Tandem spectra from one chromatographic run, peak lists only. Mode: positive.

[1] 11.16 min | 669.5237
135.110 (0.061) 227.200 (0.055) 228.195 (0.051) 233.152 (0.031) 236.230 (0.040) 239.166 (0.035) 259.140 (0.035) 293.207 (0.034) 309.279 (0.069) 316.226 (0.032) 323.255 (0.198) 324.251 (0.055) 325.195 (0.081) 326.196 (0.034) 341.207 (0.036) 345.202 (0.036) 357.274 (0.043) 365.133 (0.210) 366.144 (0.056) 368.148 (0.031) 385.230 (0.078) 387.245 (0.079) 389.221 (0.054) 413.262 (0.047) 630.103 (0.033) 666.564 (0.103) 667.525 (0.172) 669.527 (1.000)

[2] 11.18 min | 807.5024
133.082 (0.011) 283.259 (0.013) 309.276 (0.013) 323.253 (0.028) 337.103 (0.305) 338.105 (0.055) 381.258 (0.049) 382.263 (0.015) 493.384 (1.000) 494.388 (0.241) 495.394 (0.045) 748.552 (0.011) 804.604 (0.010)

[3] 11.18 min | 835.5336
117.087 (0.016) 175.129 (0.041) 233.173 (0.024) 234.174 (0.015) 283.266 (0.013) 309.276 (0.025) 343.240 (0.012) 346.166 (0.050) 360.263 (0.013) 365.134 (0.701) 365.184 (0.021) 366.085 (0.012) 366.138 (0.097) 381.264 (0.017) 387.288 (0.012) 469.340 (0.012) 493.386 (1.000) 494.385 (0.258) 495.391 (0.057) 533.426 (0.019) 600.356 (0.013) 603.451 (0.014) 699.504 (0.019) 737.500 (0.026) 765.627 (0.013) 831.639 (0.013) 832.620 (0.013) 833.649 (0.031)

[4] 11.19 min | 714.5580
107.082 (0.048) 109.097 (0.060) 133.093 (0.049) 233.072 (0.073) 237.189 (0.049) 275.160 (0.056) 283.253 (0.058) 307.263 (0.275) 323.257 (0.394) 324.261 (0.056) 325.259 (0.059) 335.218 (0.047) 427.257 (0.050) 429.266 (0.055) 431.271 (0.048) 458.422 (0.055) 518.378 (0.045) 578.526 (0.068) 644.910 (0.059) 645.530 (0.083) 646.503 (0.045) 647.549 (0.055) 656.494 (0.050) 711.463 (0.071) 711.560 (0.108) 712.453 (0.053) 712.540 (0.102) 714.559 (1.000)

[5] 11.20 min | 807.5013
283.270 (0.016) 310.282 (0.013) 323.257 (0.014) 337.103 (0.351) 338.109 (0.073) 339.113 (0.011) 381.259 (0.036) 382.263 (0.014) 493.313 (0.013) 493.385 (1.000) 494.387 (0.315) 495.391 (0.044)

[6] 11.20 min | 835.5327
115.074 (0.018) 117.085 (0.043) 159.126 (0.013) 175.130 (0.021) 195.146 (0.011) 233.180 (0.011) 309.226 (0.015) 309.274 (0.053) 310.270 (0.012) 332.225 (0.012) 346.164 (0.016) 365.133 (0.741) 366.137 (0.114) 381.257 (0.038) 475.344 (0.013) 493.304 (0.011) 493.385 (1.000) 494.388 (0.296) 495.391 (0.067) 525.354 (0.013) 541.392 (0.013) 621.413 (0.014) 627.423 (0.015) 699.502 (0.016) 699.800 (0.012) 700.487 (0.017) 737.509 (0.018) 831.581 (0.015)

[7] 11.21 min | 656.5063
179.065 (0.142) 181.084 (0.054) 189.055 (0.055) 189.161 (0.056) 190.055 (0.058) 192.134 (0.100) 195.122 (0.098) 198.076 (0.059) 207.062 (0.223) 208.064 (0.070) 225.073 (1.000) 226.073 (0.085) 229.192 (0.065) 243.086 (0.115) 264.122 (0.200) 282.133 (0.054) 309.279 (0.575) 310.280 (0.065) 311.294 (0.091) 337.102 (0.076) 338.108 (0.090) 339.113 (0.054) 357.274 (0.073) 403.237 (0.104) 546.376 (0.058) 547.370 (0.066) 653.527 (0.235) 654.538 (0.112)

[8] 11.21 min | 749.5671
133.080 (0.062) 175.129 (0.032) 183.207 (0.032) 184.070 (0.050) 227.198 (1.000) 228.202 (0.113) 291.211 (0.050) 292.150 (0.035) 302.137 (0.051) 309.277 (0.455) 310.285 (0.104) 311.294 (0.067) 320.151 (0.169) 321.146 (0.033) 338.158 (0.033) 339.289 (0.085) 340.290 (0.030) 361.264 (0.051) 534.367 (0.034) 666.523 (0.030) 745.187 (0.034) 745.508 (0.147) 745.839 (0.083) 746.183 (0.039) 746.519 (0.044) 747.537 (0.044) 747.580 (0.037) 749.569 (0.168)

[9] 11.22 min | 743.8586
99.075 (0.236) 115.070 (0.277) 117.087 (1.000) 157.118 (0.467) 166.126 (0.243) 175.130 (0.929) 186.120 (0.622) 215.143 (0.482) 233.172 (0.965) 244.165 (0.504) 273.183 (0.311) 291.213 (0.389) 302.208 (0.309) 309.277 (0.463) 389.252 (0.385) 409.265 (0.324) 438.286 (0.519) 438.790 (0.303) 447.291 (0.799) 467.312 (0.262) 467.806 (0.301) 505.333 (0.618) 563.378 (0.529) 621.416 (0.589) 679.462 (0.520) 737.506 (0.604) 738.506 (0.308) 741.554 (0.300)

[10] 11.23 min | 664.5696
125.091 (0.022) 133.081 (0.020) 135.117 (0.016) 150.094 (0.014) 161.129 (0.015) 179.068 (0.018) 179.106 (0.014) 184.058 (0.015) 225.072 (0.052) 227.198 (1.000) 228.203 (0.197) 229.204 (0.038) 239.091 (0.014) 243.083 (0.020) 301.199 (0.017) 311.289 (0.028) 321.189 (0.014) 343.224 (0.038) 365.136 (0.073) 383.212 (0.025) 437.225 (0.021) 489.319 (0.015) 553.337 (0.015) 599.467 (0.026) 601.442 (0.031) 602.444 (0.015) 661.460 (0.124) 662.487 (0.104)

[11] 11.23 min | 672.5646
107.084 (0.029) 145.097 (0.029) 149.130 (0.034) 169.172 (0.027) 179.178 (0.025) 221.155 (0.037) 235.166 (0.036) 247.171 (0.066) 261.195 (0.026) 280.260 (0.059) 283.262 (0.290) 307.259 (0.335) 308.260 (0.118) 309.277 (0.065) 323.254 (0.239) 324.263 (0.052) 325.276 (0.028) 357.277 (0.235) 358.284 (0.077) 359.176 (0.028) 387.203 (0.033) 387.250 (0.097) 388.253 (0.028) 389.234 (0.026) 401.225 (0.034) 473.352 (0.031) 669.525 (1.000) 670.527 (0.494)

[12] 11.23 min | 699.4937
141.122 (0.041) 151.109 (0.049) 167.105 (0.039) 191.141 (0.041) 194.156 (0.044) 206.089 (0.039) 211.138 (0.048) 217.119 (0.040) 309.278 (1.000) 310.278 (0.084) 325.208 (0.073) 353.322 (0.041) 356.431 (0.041) 387.244 (0.053) 401.251 (0.082) 413.263 (0.080) 417.218 (0.121) 418.220 (0.055) 419.246 (0.180) 420.251 (0.083) 443.345 (0.045) 627.433 (0.041) 629.444 (0.071) 630.454 (0.046) 669.473 (0.096) 670.474 (0.042) 697.556 (0.153) 699.493 (0.333)

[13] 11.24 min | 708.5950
133.078 (0.011) 227.198 (1.000) 228.201 (0.135) 229.206 (0.027) 255.224 (0.015) 283.257 (0.013) 284.264 (0.010) 310.286 (0.010) 311.284 (0.012) 312.295 (0.022) 365.134 (0.266) 366.136 (0.052) 708.585 (0.151)

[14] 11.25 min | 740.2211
99.076 (0.165) 108.081 (0.197) 115.073 (0.315) 117.086 (0.866) 137.103 (0.166) 157.119 (0.496) 175.130 (1.000) 186.120 (0.552) 215.141 (0.288) 215.157 (0.237) 233.174 (0.752) 244.162 (0.212) 273.185 (0.299) 291.217 (0.425) 349.253 (0.214) 389.251 (0.442) 438.288 (0.266) 447.291 (0.559) 467.307 (0.200) 487.319 (0.165) 505.333 (0.475) 563.375 (0.367) 616.460 (0.148) 621.421 (0.511) 622.423 (0.148) 679.461 (0.435) 680.466 (0.177) 737.507 (0.443)

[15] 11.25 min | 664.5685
133.083 (0.028) 133.094 (0.029) 135.100 (0.013) 139.041 (0.015) 147.111 (0.017) 165.089 (0.026) 177.095 (0.016) 219.141 (0.019) 225.073 (0.057) 226.226 (0.013) 227.197 (1.000) 228.199 (0.134) 228.238 (0.015) 229.203 (0.017) 255.231 (0.019) 311.299 (0.023) 312.300 (0.031) 325.190 (0.015) 325.310 (0.014) 343.221 (0.026) 365.131 (0.057) 374.242 (0.014) 383.212 (0.022) 437.213 (0.013) 599.464 (0.045) 661.462 (0.119) 661.551 (0.014) 662.465 (0.092)

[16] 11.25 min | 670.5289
106.049 (0.047) 163.068 (0.050) 195.126 (0.050) 207.134 (0.056) 215.180 (0.052) 217.197 (0.046) 228.201 (0.063) 243.098 (0.052) 280.257 (0.050) 307.257 (0.190) 308.256 (0.077) 323.257 (0.383) 324.259 (0.072) 325.194 (0.046) 341.194 (0.050) 357.274 (0.160) 358.282 (0.123) 359.179 (0.050) 365.136 (0.077) 366.141 (0.116) 383.213 (0.108) 385.231 (0.056) 387.249 (0.069) 395.287 (0.053) 599.462 (0.071) 667.513 (0.076) 668.486 (0.056) 670.532 (1.000)

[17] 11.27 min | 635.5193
90.974 (0.029) 107.079 (0.029) 117.085 (0.031) 131.083 (0.029) 135.112 (0.031) 151.109 (0.038) 205.087 (0.030) 209.114 (0.035) 215.171 (0.027) 225.069 (0.038) 225.114 (0.032) 283.260 (0.723) 284.265 (0.228) 285.266 (0.028) 291.122 (0.033) 308.268 (0.042) 325.198 (0.074) 337.105 (0.147) 365.138 (0.028) 381.371 (0.034) 394.242 (0.032) 412.356 (0.041) 438.800 (0.030) 583.396 (0.029) 599.453 (0.030) 632.482 (0.048) 633.500 (0.609) 635.520 (1.000)

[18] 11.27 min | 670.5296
135.112 (0.049) 227.196 (0.056) 228.205 (0.057) 239.095 (0.044) 243.211 (0.050) 305.253 (0.080) 307.260 (0.119) 308.258 (0.059) 309.271 (0.053) 323.258 (0.364) 344.220 (0.046) 357.278 (0.180) 359.211 (0.065) 365.135 (0.135) 383.215 (0.099) 385.240 (0.059) 387.249 (0.146) 388.255 (0.071) 389.227 (0.050) 395.290 (0.047) 467.307 (0.049) 504.301 (0.042) 599.455 (0.057) 600.455 (0.049) 667.463 (0.075) 667.550 (0.067) 668.514 (0.051) 670.528 (1.000)

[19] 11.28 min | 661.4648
95.075 (0.032) 107.080 (0.022) 115.071 (0.022) 133.072 (0.023) 225.069 (0.021) 226.079 (0.023) 227.092 (0.025) 227.197 (1.000) 228.201 (0.053) 233.028 (0.024) 233.157 (0.023) 269.239 (0.027) 271.226 (0.025) 283.268 (0.022) 307.260 (0.033) 309.276 (0.392) 310.275 (0.116) 311.290 (0.164) 312.298 (0.056) 339.185 (0.026) 403.235 (0.026) 546.375 (0.023) 549.363 (0.024) 601.446 (0.048) 625.401 (0.024) 658.494 (0.058) 659.471 (0.143) 661.464 (0.278)

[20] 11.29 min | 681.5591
95.081 (0.024) 153.082 (0.021) 173.132 (0.027) 199.152 (0.021) 209.117 (0.048) 243.092 (0.021) 278.150 (0.016) 283.264 (0.034) 284.266 (0.019) 285.267 (0.020) 297.169 (0.029) 298.166 (0.025) 337.102 (0.570) 338.105 (0.124) 339.108 (0.029) 343.230 (0.028) 361.239 (0.063) 362.243 (0.021) 363.242 (0.018) 365.134 (1.000) 365.420 (0.017) 366.137 (0.266) 367.139 (0.044) 399.214 (0.023) 401.229 (0.106) 678.527 (0.105) 679.547 (0.348) 681.559 (0.607)

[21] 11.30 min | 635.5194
97.097 (0.031) 133.096 (0.030) 136.119 (0.036) 159.103 (0.033) 203.177 (0.032) 209.112 (0.030) 269.154 (0.033) 277.210 (0.032) 283.261 (0.581) 284.265 (0.242) 306.278 (0.030) 309.271 (0.039) 325.199 (0.044) 337.106 (0.057) 337.268 (0.041) 342.219 (0.032) 365.135 (0.055) 375.277 (0.030) 383.214 (0.034) 410.293 (0.036) 411.359 (0.037) 447.287 (0.035) 565.411 (0.032) 599.470 (0.034) 632.504 (0.038) 633.506 (0.653) 633.757 (0.038) 635.520 (1.000)

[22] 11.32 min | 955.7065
115.072 (0.255) 117.087 (1.000) 157.117 (0.807) 175.129 (0.983) 186.118 (0.411) 233.172 (0.841) 235.156 (0.294) 235.186 (0.263) 244.164 (0.586) 250.198 (0.230) 264.180 (0.235) 270.706 (0.218) 273.181 (0.467) 291.212 (0.281) 302.197 (0.369) 328.750 (0.238) 360.243 (0.402) 407.296 (0.335) 418.279 (0.218) 505.327 (0.217) 506.338 (0.367) 563.372 (0.357) 621.434 (0.251) 679.461 (0.268) 737.505 (0.342) 795.546 (0.498) 853.568 (0.233) 955.719 (0.846)

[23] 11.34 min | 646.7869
115.070 (0.077) 117.086 (0.196) 175.130 (0.109) 215.149 (0.085) 233.172 (0.282) 272.175 (0.054) 283.266 (0.064) 291.213 (0.083) 337.103 (1.000) 351.219 (0.067) 371.233 (0.073) 387.233 (0.079) 389.248 (0.141) 390.251 (0.057) 438.282 (0.059) 445.287 (0.080) 447.290 (0.181) 467.319 (0.062) 496.329 (0.083) 503.325 (0.116) 505.329 (0.151) 563.376 (0.115) 564.376 (0.052) 619.415 (0.060) 621.419 (0.093) 622.422 (0.086) 643.483 (0.060) 644.496 (0.104)

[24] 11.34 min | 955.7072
99.077 (0.259) 101.092 (0.167) 115.068 (0.278) 117.089 (0.315) 157.118 (0.437) 158.120 (0.177) 159.134 (0.187) 175.129 (0.643) 215.166 (0.210) 233.171 (0.813) 273.182 (0.216) 291.216 (0.385) 299.728 (0.243) 329.244 (0.223) 349.256 (0.387) 389.258 (0.238) 425.332 (0.237) 447.292 (0.202) 505.342 (0.176) 621.419 (0.328) 737.513 (0.177) 738.512 (0.167) 795.539 (0.214) 851.560 (0.206) 948.186 (0.185) 952.701 (0.232) 953.712 (0.170) 955.718 (1.000)

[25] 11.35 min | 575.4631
95.082 (0.066) 133.082 (0.088) 151.114 (0.074) 155.144 (0.070) 171.117 (0.055) 227.197 (1.000) 228.200 (0.119) 255.227 (0.132) 256.238 (0.082) 261.105 (0.139) 261.143 (0.226) 263.152 (0.084) 272.173 (0.062) 275.159 (0.081) 291.192 (0.060) 297.244 (0.063) 305.174 (0.070) 319.224 (0.294) 320.222 (0.054) 337.069 (0.069) 337.100 (0.431) 338.108 (0.125) 358.746 (0.093) 365.133 (0.276) 366.141 (0.071) 560.480 (0.079) 573.438 (0.227) 575.463 (0.719)

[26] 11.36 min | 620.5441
89.054 (0.013) 95.081 (0.011) 117.091 (0.011) 119.083 (0.013) 127.142 (0.011) 133.083 (0.023) 149.131 (0.010) 195.115 (0.011) 199.144 (0.011) 209.072 (0.017) 213.123 (0.010) 225.162 (0.015) 227.159 (0.026) 227.198 (1.000) 228.201 (0.161) 229.200 (0.013) 255.228 (0.012) 289.302 (0.011) 307.182 (0.032) 311.247 (0.012) 319.174 (0.011) 337.100 (0.012) 339.200 (0.013) 344.213 (0.011) 355.287 (0.012) 562.453 (0.010) 617.488 (0.014) 618.512 (0.011)

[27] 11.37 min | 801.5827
115.070 (0.158) 130.092 (0.119) 157.123 (0.107) 163.105 (0.113) 164.107 (0.109) 169.145 (0.105) 175.129 (0.122) 177.007 (0.107) 201.165 (0.125) 273.191 (0.114) 291.215 (0.175) 309.274 (0.314) 317.169 (0.104) 389.253 (0.192) 409.270 (0.177) 496.838 (0.139) 505.322 (0.157) 513.311 (0.125) 679.464 (0.121) 688.491 (0.108) 690.993 (0.110) 737.494 (0.242) 744.834 (0.139) 797.520 (0.202) 798.581 (0.135) 799.576 (0.485) 799.649 (0.239) 801.589 (1.000)

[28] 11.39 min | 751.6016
117.089 (0.072) 171.117 (0.060) 175.129 (0.077) 183.208 (0.058) 217.170 (0.062) 227.198 (0.664) 262.245 (0.089) 265.254 (0.061) 271.226 (0.089) 295.252 (0.062) 302.139 (0.076) 303.128 (0.057) 309.276 (0.094) 310.284 (0.270) 311.284 (0.104) 361.275 (0.125) 371.293 (0.056) 399.289 (0.071) 445.286 (0.064) 469.302 (0.070) 473.305 (0.090) 497.326 (0.064) 579.392 (0.066) 612.434 (0.061) 707.444 (0.059) 748.589 (0.104) 749.564 (0.129) 751.604 (1.000)

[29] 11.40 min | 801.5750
105.069 (0.216) 118.089 (0.337) 184.074 (0.328) 185.114 (0.251) 186.122 (0.258) 188.132 (0.214) 195.146 (0.242) 217.124 (0.238) 233.179 (0.339) 349.260 (0.222) 367.209 (0.267) 381.933 (0.403) 438.792 (0.271) 445.296 (0.203) 543.421 (0.218) 563.409 (0.207) 599.470 (0.264) 619.444 (0.209) 621.446 (0.227) 677.431 (0.231) 735.504 (0.222) 797.518 (0.240) 797.612 (0.375) 798.510 (0.326) 798.602 (0.412) 799.507 (0.419) 799.576 (1.000) 799.631 (0.780)

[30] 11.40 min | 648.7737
117.086 (0.027) 175.130 (0.018) 186.120 (0.022) 233.172 (0.020) 313.195 (0.025) 337.103 (1.000) 338.105 (0.151) 371.237 (0.024) 380.244 (0.033) 389.249 (0.033) 400.259 (0.018) 409.264 (0.029) 438.294 (0.033) 438.785 (0.020) 447.291 (0.063) 467.308 (0.034) 467.803 (0.019) 496.331 (0.024) 505.327 (0.032) 506.339 (0.021) 525.351 (0.019) 563.373 (0.052) 564.386 (0.022) 578.514 (0.027) 621.418 (0.026) 622.426 (0.019) 646.508 (0.018) 648.774 (0.095)

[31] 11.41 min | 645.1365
99.077 (0.217) 115.071 (0.238) 117.087 (0.577) 157.120 (0.466) 175.130 (0.772) 186.121 (0.427) 215.144 (0.327) 233.172 (0.791) 234.175 (0.289) 244.166 (0.287) 273.181 (0.279) 291.214 (0.432) 313.196 (0.301) 331.217 (0.299) 367.269 (0.241) 380.251 (0.390) 389.250 (0.544) 438.283 (0.190) 445.274 (0.296) 447.292 (1.000) 448.296 (0.266) 503.314 (0.249) 505.329 (0.466) 506.336 (0.455) 563.379 (0.736) 621.417 (0.697) 643.472 (0.269) 643.503 (0.281)

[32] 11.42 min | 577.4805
111.076 (0.039) 165.094 (0.061) 169.100 (0.030) 183.097 (0.082) 201.157 (0.031) 227.197 (1.000) 228.204 (0.217) 253.136 (0.044) 255.224 (0.039) 261.111 (0.046) 261.181 (0.039) 263.113 (0.043) 265.172 (0.036) 267.151 (0.065) 275.255 (0.036) 277.188 (0.030) 283.170 (0.051) 291.196 (0.039) 319.227 (0.123) 337.106 (0.065) 338.111 (0.040) 342.147 (0.033) 365.132 (0.097) 366.131 (0.032) 514.422 (0.031) 575.402 (0.095) 575.466 (0.413) 577.479 (0.826)

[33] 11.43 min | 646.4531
117.087 (0.804) 157.119 (0.221) 175.131 (0.881) 186.121 (0.579) 215.143 (0.208) 233.170 (0.572) 244.160 (0.228) 273.189 (0.188) 291.216 (0.194) 313.199 (0.200) 331.208 (0.408) 337.105 (0.482) 351.227 (0.264) 380.243 (0.232) 387.232 (0.193) 389.248 (1.000) 438.292 (0.193) 445.271 (0.240) 447.293 (0.679) 448.293 (0.313) 503.319 (0.278) 505.335 (0.698) 506.334 (0.328) 563.375 (0.782) 621.420 (0.345) 622.426 (0.248) 643.481 (0.305) 644.484 (0.192)

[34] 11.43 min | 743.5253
99.073 (0.227) 101.093 (0.231) 115.071 (0.457) 117.088 (0.673) 157.116 (0.352) 159.133 (0.208) 175.129 (1.000) 186.120 (0.237) 233.171 (0.938) 273.184 (0.266) 291.215 (0.480) 302.206 (0.275) 309.277 (0.314) 349.258 (0.349) 389.248 (0.459) 429.279 (0.226) 438.288 (0.654) 447.294 (0.780) 456.312 (0.222) 467.303 (0.214) 505.338 (0.720) 525.349 (0.379) 563.375 (0.516) 621.428 (0.529) 679.453 (0.711) 737.508 (0.641) 739.513 (0.235) 741.543 (0.335)

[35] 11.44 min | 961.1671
115.072 (0.137) 117.085 (0.131) 157.118 (0.131) 159.135 (0.087) 175.131 (0.133) 186.122 (0.187) 215.146 (0.120) 233.172 (0.104) 235.157 (0.137) 244.160 (0.141) 273.180 (0.125) 302.203 (0.176) 302.708 (0.078) 331.224 (0.090) 389.256 (0.076) 505.342 (0.093) 506.338 (0.073) 563.379 (0.105) 621.420 (0.132) 679.458 (0.101) 737.501 (0.119) 795.543 (0.123) 853.583 (0.114) 950.167 (0.075) 958.186 (0.747) 958.688 (0.762) 959.192 (0.400) 961.169 (1.000)

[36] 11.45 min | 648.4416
115.071 (0.025) 117.086 (0.068) 175.130 (0.054) 215.141 (0.052) 233.172 (0.062) 255.153 (0.026) 273.183 (0.037) 331.208 (0.039) 337.102 (1.000) 338.111 (0.068) 371.234 (0.024) 389.253 (0.078) 390.257 (0.032) 409.266 (0.041) 438.281 (0.036) 447.292 (0.096) 448.294 (0.039) 467.313 (0.033) 496.336 (0.025) 505.332 (0.097) 506.334 (0.023) 561.365 (0.025) 563.374 (0.076) 564.378 (0.036) 621.422 (0.071) 622.422 (0.041) 646.515 (0.033) 648.442 (0.215)

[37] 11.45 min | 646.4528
115.069 (0.301) 117.087 (0.743) 157.119 (0.324) 175.130 (0.578) 186.120 (0.440) 215.142 (0.442) 233.172 (0.927) 244.164 (0.360) 273.183 (0.208) 291.214 (0.225) 313.195 (0.286) 331.204 (0.283) 337.104 (0.334) 349.254 (0.261) 351.225 (0.268) 371.237 (0.204) 380.247 (0.299) 387.233 (0.247) 389.250 (0.889) 409.264 (0.289) 447.291 (1.000) 448.300 (0.326) 467.303 (0.352) 496.325 (0.235) 505.332 (0.835) 506.334 (0.368) 563.373 (0.592) 621.419 (0.566)

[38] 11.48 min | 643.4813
108.083 (0.195) 115.069 (0.332) 117.086 (0.773) 157.119 (0.597) 175.131 (0.636) 186.122 (0.318) 215.138 (0.175) 215.158 (0.130) 233.171 (1.000) 251.183 (0.139) 273.181 (0.233) 291.212 (0.260) 331.217 (0.172) 342.218 (0.145) 351.224 (0.130) 389.248 (0.457) 390.259 (0.156) 409.260 (0.152) 447.290 (0.685) 503.309 (0.148) 505.331 (0.676) 563.377 (0.580) 621.418 (0.419) 622.416 (0.164) 641.469 (0.172) 641.494 (0.203) 641.547 (0.134) 643.478 (0.273)

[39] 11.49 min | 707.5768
117.088 (0.018) 159.112 (0.032) 184.069 (0.033) 209.108 (0.018) 226.949 (0.029) 227.196 (0.308) 228.201 (0.027) 237.166 (0.015) 269.245 (0.028) 281.241 (0.017) 309.294 (0.017) 310.277 (0.034) 311.291 (0.060) 315.296 (0.027) 365.133 (1.000) 366.136 (0.194) 367.146 (0.040) 405.265 (0.016) 425.342 (0.017) 427.276 (0.017) 442.365 (0.017) 454.286 (0.016) 486.390 (0.015) 643.453 (0.027) 703.498 (0.020) 704.506 (0.025) 705.537 (0.040) 707.574 (0.482)

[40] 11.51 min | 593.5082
83.044 (0.059) 121.092 (0.062) 133.100 (0.071) 135.110 (0.055) 169.989 (0.044) 183.133 (0.041) 201.155 (0.041) 205.100 (0.040) 221.147 (0.043) 260.239 (0.051) 263.253 (0.046) 264.257 (0.046) 273.189 (0.045) 280.218 (0.052) 284.254 (0.060) 285.258 (0.056) 297.221 (0.044) 310.307 (0.042) 311.193 (0.055) 320.113 (0.052) 337.102 (0.087) 365.142 (0.044) 423.432 (0.040) 532.366 (0.068) 577.388 (0.040) 590.465 (0.073) 591.501 (0.311) 593.506 (1.000)

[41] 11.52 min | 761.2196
99.078 (0.296) 115.071 (0.228) 117.087 (1.000) 157.120 (0.281) 159.131 (0.247) 166.124 (0.289) 175.130 (0.798) 184.073 (0.272) 195.146 (0.243) 233.172 (0.571) 291.212 (0.318) 367.267 (0.294) 389.251 (0.414) 438.285 (0.253) 445.233 (0.465) 447.294 (0.520) 505.332 (0.524) 525.854 (0.307) 563.375 (0.310) 621.418 (0.371) 622.415 (0.256) 627.489 (0.578) 679.460 (0.405) 692.582 (0.312) 737.501 (0.303) 757.572 (0.272) 758.559 (0.345) 759.562 (0.292)

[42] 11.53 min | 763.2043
117.086 (1.000) 157.120 (0.346) 175.128 (0.954) 186.119 (0.317) 215.141 (0.262) 215.162 (0.207) 233.172 (0.809) 244.163 (0.201) 273.186 (0.269) 283.259 (0.221) 291.209 (0.539) 325.270 (0.378) 331.213 (0.280) 389.254 (0.450) 438.276 (0.205) 445.225 (0.201) 447.291 (0.581) 505.338 (0.501) 506.338 (0.212) 563.379 (0.504) 621.414 (0.275) 627.488 (0.434) 628.495 (0.236) 679.452 (0.304) 737.505 (0.473) 738.501 (0.208) 759.578 (0.217) 761.627 (0.276)

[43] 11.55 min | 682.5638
121.097 (0.020) 123.113 (0.018) 151.095 (0.017) 196.126 (0.023) 219.168 (0.018) 236.027 (0.019) 243.096 (0.020) 283.262 (0.024) 297.173 (0.032) 337.100 (0.536) 338.104 (0.132) 339.110 (0.018) 340.108 (0.019) 345.223 (0.019) 365.134 (1.000) 365.261 (0.017) 366.137 (0.380) 367.140 (0.065) 385.233 (0.018) 401.233 (0.022) 443.340 (0.023) 627.487 (0.031) 628.484 (0.018) 679.487 (0.045) 679.545 (0.082) 679.627 (0.017) 680.573 (0.051) 682.566 (0.290)

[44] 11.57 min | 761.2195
108.081 (0.289) 115.073 (0.554) 117.086 (0.697) 157.117 (0.675) 175.128 (1.000) 184.068 (0.268) 215.141 (0.335) 215.161 (0.274) 233.174 (0.928) 291.216 (0.464) 331.236 (0.300) 380.247 (0.300) 409.768 (0.339) 438.289 (0.291) 445.229 (0.518) 445.274 (0.322) 447.291 (0.706) 467.308 (0.351) 496.330 (0.393) 505.333 (0.398) 563.378 (0.525) 627.501 (0.660) 628.499 (0.309) 679.459 (0.488) 737.504 (0.350) 757.559 (0.369) 758.577 (0.445) 759.555 (0.467)

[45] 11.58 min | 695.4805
99.040 (0.066) 111.116 (0.050) 135.109 (0.045) 155.104 (0.061) 171.112 (0.081) 183.100 (0.046) 183.134 (0.051) 209.108 (0.044) 216.917 (0.067) 254.232 (0.063) 283.251 (0.057) 284.271 (0.043) 327.228 (0.045) 343.215 (0.075) 345.239 (0.254) 346.244 (0.137) 443.281 (0.048) 558.475 (0.068) 625.475 (0.193) 627.491 (1.000) 628.495 (0.364) 629.450 (0.079) 629.528 (0.060) 648.100 (0.056) 692.494 (0.042) 692.563 (0.087) 693.560 (0.176) 695.489 (0.093)

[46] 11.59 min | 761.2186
99.076 (0.166) 115.072 (0.381) 117.087 (0.719) 157.119 (0.455) 175.130 (0.740) 184.066 (0.129) 186.120 (0.292) 215.154 (0.189) 233.172 (1.000) 291.214 (0.296) 302.198 (0.127) 389.253 (0.200) 407.295 (0.146) 409.266 (0.276) 445.282 (0.123) 447.291 (0.383) 448.290 (0.123) 505.343 (0.169) 516.346 (0.138) 563.374 (0.366) 621.420 (0.215) 627.492 (0.446) 628.494 (0.189) 679.461 (0.335) 737.502 (0.301) 757.565 (0.242) 758.565 (0.186) 759.569 (0.219)

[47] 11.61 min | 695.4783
137.090 (0.134) 194.168 (0.101) 227.178 (0.100) 249.217 (0.119) 263.165 (0.118) 273.147 (0.101) 273.163 (0.106) 305.243 (0.124) 327.225 (0.211) 342.379 (0.100) 343.218 (0.123) 345.233 (0.757) 346.246 (0.126) 385.235 (0.095) 387.249 (0.117) 413.268 (0.362) 436.332 (0.115) 558.486 (0.224) 561.458 (0.098) 625.470 (0.402) 626.490 (0.151) 627.484 (1.000) 628.492 (0.537) 630.465 (0.095) 692.552 (0.159) 692.706 (0.097) 693.488 (0.212) 693.537 (0.175)

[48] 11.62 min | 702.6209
123.111 (0.024) 127.104 (0.024) 133.081 (0.054) 135.118 (0.027) 145.096 (0.027) 149.131 (0.023) 184.073 (0.033) 191.075 (0.024) 233.071 (0.024) 253.199 (0.026) 269.243 (0.036) 271.265 (0.028) 303.160 (0.027) 309.275 (1.000) 310.280 (0.198) 311.288 (0.179) 312.297 (0.069) 364.257 (0.023) 365.135 (0.124) 401.245 (0.039) 407.199 (0.023) 531.376 (0.024) 562.294 (0.026) 615.455 (0.024) 649.765 (0.035) 699.498 (0.036) 699.569 (0.063) 700.543 (0.048)

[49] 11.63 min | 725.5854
91.051 (0.074) 134.103 (0.063) 155.099 (0.062) 161.130 (0.086) 163.107 (0.067) 165.086 (0.062) 227.202 (0.109) 228.195 (0.065) 255.230 (0.084) 261.187 (0.069) 279.233 (0.079) 283.260 (0.121) 285.178 (0.063) 285.268 (0.069) 291.161 (0.062) 309.270 (0.079) 327.256 (0.069) 381.259 (0.071) 411.226 (0.064) 411.366 (0.136) 413.299 (0.127) 496.326 (0.064) 587.518 (0.075) 625.427 (0.063) 722.546 (0.098) 722.616 (0.077) 723.569 (0.660) 725.591 (1.000)

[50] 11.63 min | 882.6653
133.086 (0.122) 139.106 (0.072) 169.115 (0.084) 172.115 (0.072) 178.165 (0.078) 183.146 (0.091) 226.956 (0.070) 310.237 (0.072) 346.175 (0.078) 355.209 (0.086) 363.207 (0.071) 365.137 (0.127) 386.310 (0.074) 480.259 (0.082) 501.354 (0.073) 567.446 (0.084) 595.386 (0.090) 597.408 (0.085) 667.551 (0.086) 812.507 (0.082) 814.480 (0.076) 831.615 (0.078) 833.610 (0.085) 879.661 (0.120) 879.763 (0.078) 880.668 (0.166) 880.736 (0.128) 882.673 (1.000)

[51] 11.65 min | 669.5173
151.110 (0.121) 227.200 (0.110) 233.172 (0.100) 269.141 (0.074) 307.261 (0.073) 325.201 (0.126) 353.141 (0.095) 365.130 (0.413) 366.138 (0.067) 385.192 (0.066) 385.233 (0.445) 386.244 (0.110) 387.250 (0.092) 466.799 (0.074) 609.474 (0.066) 648.105 (0.163) 648.447 (0.138) 648.767 (0.198) 648.809 (0.085) 649.152 (0.063) 665.555 (0.099) 666.573 (0.182) 666.814 (0.083) 667.449 (0.310) 667.533 (0.146) 667.589 (0.068) 667.788 (0.164) 669.525 (1.000)

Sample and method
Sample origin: Homo sapiens
MS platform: maXis
Study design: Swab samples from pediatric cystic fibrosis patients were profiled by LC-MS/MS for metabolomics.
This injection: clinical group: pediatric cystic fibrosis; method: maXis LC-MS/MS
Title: Pediatric CF samples
Tags: Cystic fibrosis, pediatric
